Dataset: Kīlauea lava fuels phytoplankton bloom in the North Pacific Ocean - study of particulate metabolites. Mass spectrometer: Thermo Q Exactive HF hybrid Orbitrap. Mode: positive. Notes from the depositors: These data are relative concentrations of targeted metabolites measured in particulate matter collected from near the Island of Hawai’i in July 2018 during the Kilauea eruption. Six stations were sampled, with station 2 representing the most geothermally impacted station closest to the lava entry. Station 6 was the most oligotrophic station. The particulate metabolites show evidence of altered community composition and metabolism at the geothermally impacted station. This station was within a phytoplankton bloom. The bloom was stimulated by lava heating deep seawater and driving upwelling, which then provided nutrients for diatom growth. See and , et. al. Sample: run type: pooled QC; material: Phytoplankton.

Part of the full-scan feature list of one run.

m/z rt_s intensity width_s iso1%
111.5380 666 4.5e4 8 -
95.0496 667 1.2e5 3 -
159.0304 667 5.3e4 16 -
200.9912 667 3.1e4 9 -
156.9906 667 1.3e5 2 -
183.9882 667 3.0e4 4 -
102.0258 667 5.5e4 15 -
102.0916 668 8.0e4 2 -
276.9131 668 1.5e5 462 -
95.0496 669 1.1e5 2 -
183.9885 669 3.2e4 8 -
124.0413 669 6.5e4 9 -
126.5422 669 5.7e4 7 -
107.0495 670 3.2e4 22 -
102.3006 670 3.6e4 10 -
102.0422 670 6.1e4 9 -
188.5634 671 1.7e5 2 -
156.9906 671 1.4e5 5 -
94.5461 671 1.3e5 9 -
122.5577 671 3.5e4 5 -
199.9880 671 5.5e5 4 -
266.8843 671 6.6e4 381 -
111.5222 672 4.5e4 5 -
131.0350 672 4.3e4 7 -
101.7688 672 3.6e4 10 -
222.6202 673 5.5e4 12 -
111.0235 673 3.2e4 3 -
94.5463 674 1.4e5 4 -
103.9559 675 2.2e5 8 -
299.2581 675 6.7e4 7 -
160.0304 676 3.7e4 32 -
94.5461 676 1.4e5 5 -
95.0496 676 1.1e5 1 -
131.0350 676 4.4e4 4 -
188.5634 677 1.4e5 3 -
209.0767 677 7.9e4 9 -
200.9909 677 3.5e4 4 -
102.0917 678 8.6e4 9 -
222.6182 678 5.4e4 4 -
183.9882 678 3.1e4 3 -
156.9906 678 1.4e5 6 -
111.0205 679 4.7e5 18 -
95.0496 679 1.0e5 4 -
452.3947 679 6.3e4 4 -
188.5634 679 1.4e5 5 -
94.5464 679 1.2e5 8 -
111.5222 680 4.7e4 20 -
337.8569 680 3.9e4 11 -
183.9884 680 3.2e4 3 -
200.9911 680 3.4e4 3 -
156.9906 681 1.3e5 3 -
124.0414 681 6.1e4 11 -
222.6191 681 5.2e4 7 -
95.0495 681 9.7e4 1 -
218.1571 681 3.7e4 20 -
103.9559 682 2.1e5 4 -
408.3684 682 1.1e5 4 26
391.3418 682 8.6e4 4 -
199.9880 682 5.1e5 7 -
326.8400 682 1.2e5 368 -
131.0350 682 4.9e4 4 -
413.3238 682 4.9e4 5 -
111.0234 682 3.1e4 8 -
101.7688 683 3.6e4 14 -
102.3007 683 3.3e4 15 -
281.2951 683 3.2e4 3 -
95.0496 683 8.0e4 2 -
364.3422 683 7.0e4 5 -
369.2977 683 5.8e4 5 -
111.0206 684 4.8e5 16 -
94.5461 684 1.3e5 5 -
131.0351 685 4.0e4 4 -
183.9883 685 3.0e4 3 -
169.0088 685 5.0e4 23 -
151.0052 685 3.1e4 11 -
122.5582 685 3.1e4 8 -
102.0257 685 4.6e4 12 -
133.5301 685 3.5e4 12 -
122.5362 685 3.3e4 57 -
403.2327 686 4.0e4 2 -
327.3370 686 3.5e4 4 -
124.0413 686 7.5e4 4 -
340.8154 686 5.1e4 232 -
103.9559 686 2.2e5 6 -
214.9862 686 5.6e4 148 -
111.5380 687 4.5e4 14 -
91.0296 687 1.2e5 173 -
218.1570 687 3.0e4 2 -
156.9906 687 1.3e5 10 -
94.5463 687 1.3e5 7 -
144.9963 688 3.4e4 8 -
369.1252 688 5.0e4 3 -
111.0232 689 3.3e4 3 -
102.0917 689 9.1e4 5 -
199.9880 690 5.3e5 6 6
111.0235 690 3.1e4 4 -
226.1458 690 1.1e5 3 21
123.5506 690 9.8e4 222 -
218.1571 690 4.2e4 12 -
458.2113 690 3.5e4 3 -
